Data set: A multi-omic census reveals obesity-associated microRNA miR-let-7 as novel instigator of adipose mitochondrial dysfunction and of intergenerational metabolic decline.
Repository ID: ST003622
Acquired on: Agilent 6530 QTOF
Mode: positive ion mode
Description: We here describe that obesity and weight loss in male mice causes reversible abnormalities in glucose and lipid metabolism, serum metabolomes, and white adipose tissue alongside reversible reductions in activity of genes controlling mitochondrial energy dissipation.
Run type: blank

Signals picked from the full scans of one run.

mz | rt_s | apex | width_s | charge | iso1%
165.091 | 300 | 5.9e3 | 3 | 1 | 19
571.250 | 300 | 5.1e3 | 2 | 1 | 25
169.026 | 300 | 4.9e3 | 3 | - | -
437.114 | 300 | 5.5e3 | 4 | 1 | 23
209.116 | 300 | 3.8e3 | 3 | - | -
225.037 | 300 | 1.3e4 | 4 | 1 | 17
833.249 | 300 | 9.3e4 | 3 | 1 | 36
549.207 | 300 | 2.2e4 | 4 | 1 | 27
450.068 | 300 | 6.9e3 | 4 | - | -
849.222 | 301 | 1.1e4 | 4 | 1 | 38
505.181 | 301 | 1.7e4 | 2 | 1 | 24
500.224 | 302 | 1.3e4 | 2 | 1 | 24
483.199 | 302 | 1.1e4 | 1 | 1 | 24
544.251 | 302 | 1.5e4 | 2 | 1 | 28
527.222 | 302 | 1.2e4 | 4 | - | -
676.329 | 302 | 6.4e3 | 2 | 1 | 39
659.244 | 303 | 7.2e3 | 2 | - | -
439.174 | 304 | 3.6e6 | 3 | 1 | 21
461.155 | 304 | 7.9e5 | 3 | 1 | 20
877.335 | 304 | 2.2e4 | 1 | 1 | 39
899.318 | 304 | 1.6e4 | 2 | 1 | 44
247.050 | 304 | 1.4e4 | 3 | 2 | 24
125.000 | 304 | 1.0e4 | 3 | - | -
165.091 | 304 | 4.9e3 | 2 | - | -
477.126 | 304 | 7.5e4 | 3 | 1 | 22
493.092 | 304 | 3.5e4 | 3 | 1 | 24
931.256 | 304 | 2.6e4 | 2 | 1 | 41
915.286 | 304 | 1.6e4 | 2 | 1 | 42
239.065 | 304 | 8.5e3 | 3 | 2 | 20
481.139 | 304 | 4.4e3 | 4 | - | -
169.026 | 304 | 4.2e3 | 3 | - | -
77.039 | 304 | 4.3e3 | 3 | - | -
921.302 | 305 | 6.5e4 | 3 | 1 | 43
593.233 | 305 | 1.4e4 | 6 | 1 | 30
681.285 | 305 | 8.8e3 | 8 | 1 | 33
637.259 | 305 | 1.2e4 | 7 | 1 | 29
937.274 | 305 | 1.2e4 | 3 | 1 | 36
137.132 | 305 | 1.1e4 | 3 | 1 | 13
308.149 | 305 | 4.4e3 | 2 | 1 | 21
544.251 | 305 | 1.2e4 | 2 | 1 | 25
